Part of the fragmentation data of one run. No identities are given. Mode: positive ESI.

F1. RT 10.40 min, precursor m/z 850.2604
355.0695 [100.0]; 371.1014 [55.6]; 429.0883 [34.7]; 299.0623 [34.3]; 356.0708 [28.1]; 445.1220 [23.6]; 223.0636 [23.0]; 359.0297 [17.7]; 357.0689 [16.9]; 372.1017 [16.4]

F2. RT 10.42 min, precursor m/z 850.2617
355.0702 [100.0]; 371.1020 [70.0]; 356.0713 [32.0]; 429.0891 [28.8]; 299.0615 [24.0]; 223.0637 [23.8]; 372.1039 [23.0]; 359.0275 [22.3]; 357.0671 [20.9]; 430.0891 [20.2]

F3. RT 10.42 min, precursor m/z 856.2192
856.2079 [100.0]; 357.0693 [61.7]; 373.0973 [50.0]; 372.1045 [44.9]; 356.0700 [41.2]; 355.0678 [41.2]; 431.0942 [28.8]; 371.1015 [27.2]; 358.0724 [17.8]; 299.0678 [16.7]

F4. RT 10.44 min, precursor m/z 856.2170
856.2059 [100.0]; 357.0689 [58.5]; 355.0697 [52.9]; 373.1014 [35.5]; 356.0676 [27.8]; 431.0879 [25.4]; 371.0996 [18.5]; 360.0264 [14.8]; 361.0274 [14.7]; 429.0927 [14.3]

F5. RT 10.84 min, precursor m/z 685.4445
685.4355 [100.0]; 216.9153 [7.4]; 269.1370 [7.2]; 221.1122 [6.8]; 341.2026 [6.6]; 279.1189 [6.5]; 683.6227 [6.4]; 625.5118 [6.3]; 265.1111 [6.2]; 323.1453 [6.1]

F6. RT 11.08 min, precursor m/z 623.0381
623.0303 [100.0]; 540.0057 [93.9]; 477.9863 [30.5]; 455.9881 [26.1]; 393.9703 [25.9]; 558.0154 [25.5]; 541.0089 [24.2]; 415.9686 [16.4]; 475.9840 [11.2]; 413.9733 [10.3]

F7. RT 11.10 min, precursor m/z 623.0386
623.0329 [100.0]; 540.0039 [76.1]; 558.0101 [16.9]; 477.9901 [15.9]; 413.9832 [13.0]; 476.0019 [12.5]; 393.9742 [10.2]; 541.0094 [8.8]; 415.9706 [8.8]; 331.9574 [6.3]

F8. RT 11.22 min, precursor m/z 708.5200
607.3906 [100.0]; 551.3288 [94.9]; 663.4578 [70.6]; 495.2657 [57.8]; 664.4572 [46.7]; 552.3322 [43.9]; 608.3940 [39.6]; 496.2667 [16.6]; 665.4586 [12.5]; 553.3452 [11.0]

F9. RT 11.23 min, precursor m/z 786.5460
124.0870 [100.0]; 122.0956 [32.9]; 551.3295 [21.9]; 663.4523 [21.9]; 607.3948 [19.1]; 664.4606 [14.0]; 495.2693 [11.4]; 608.3875 [10.3]; 226.9504 [7.0]; 246.9823 [4.3]

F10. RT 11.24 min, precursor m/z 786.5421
124.0869 [100.0]; 122.0971 [43.6]; 663.4561 [34.3]; 607.3895 [34.2]; 551.3271 [24.8]; 608.3942 [12.6]; 495.2653 [11.4]; 664.4578 [10.5]; 552.3268 [9.1]; 226.9528 [6.2]

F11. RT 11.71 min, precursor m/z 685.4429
685.4362 [100.0]; 226.9543 [3.8]; 123.0433 [3.6]; 133.9813 [3.1]; 227.0891 [3.0]; 158.9621 [2.9]; 237.1082 [2.9]; 177.0075 [2.9]; 239.0971 [2.6]; 549.4199 [2.6]

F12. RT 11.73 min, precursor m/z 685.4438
685.4365 [100.0]; 226.9494 [6.7]; 216.9193 [3.9]; 683.6195 [3.3]; 123.0420 [2.9]; 148.9820 [2.0]; 683.4362 [2.0]; 184.9834 [2.0]; 397.1880 [1.8]; 276.9428 [1.7]

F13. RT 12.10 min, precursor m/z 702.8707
226.9513 [100.0]; 158.9658 [15.2]; 362.9207 [12.7]; 430.9132 [10.8]; 90.9764 [9.6]; 216.9249 [9.6]; 294.9405 [7.5]; 200.9503 [5.5]; 362.8562 [3.6]; 243.9425 [3.5]

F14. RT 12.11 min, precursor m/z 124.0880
106.0644 [100.0]; 120.0804 [61.8]; 79.0536 [57.0]; 121.0871 [55.2]; 107.0733 [47.1]; 122.0948 [38.7]; 77.0382 [25.8]; 105.0437 [24.2]; 95.0489 [16.7]; 92.0497 [16.4]

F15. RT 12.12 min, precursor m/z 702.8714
226.9514 [100.0]; 362.9261 [19.7]; 158.9630 [18.1]; 430.9127 [9.3]; 294.9388 [8.4]; 90.9761 [5.5]

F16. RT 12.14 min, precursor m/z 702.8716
226.9513 [100.0]; 362.9256 [22.9]; 158.9634 [13.7]; 430.9115 [10.9]; 90.9763 [6.3]; 294.9397 [5.3]

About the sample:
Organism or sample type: Homo sapiens
Acquired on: maXis
Preparation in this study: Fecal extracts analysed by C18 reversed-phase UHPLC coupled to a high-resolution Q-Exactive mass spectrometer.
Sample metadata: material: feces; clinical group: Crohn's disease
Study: IBD Severity Part 2 Human Samples
MassIVE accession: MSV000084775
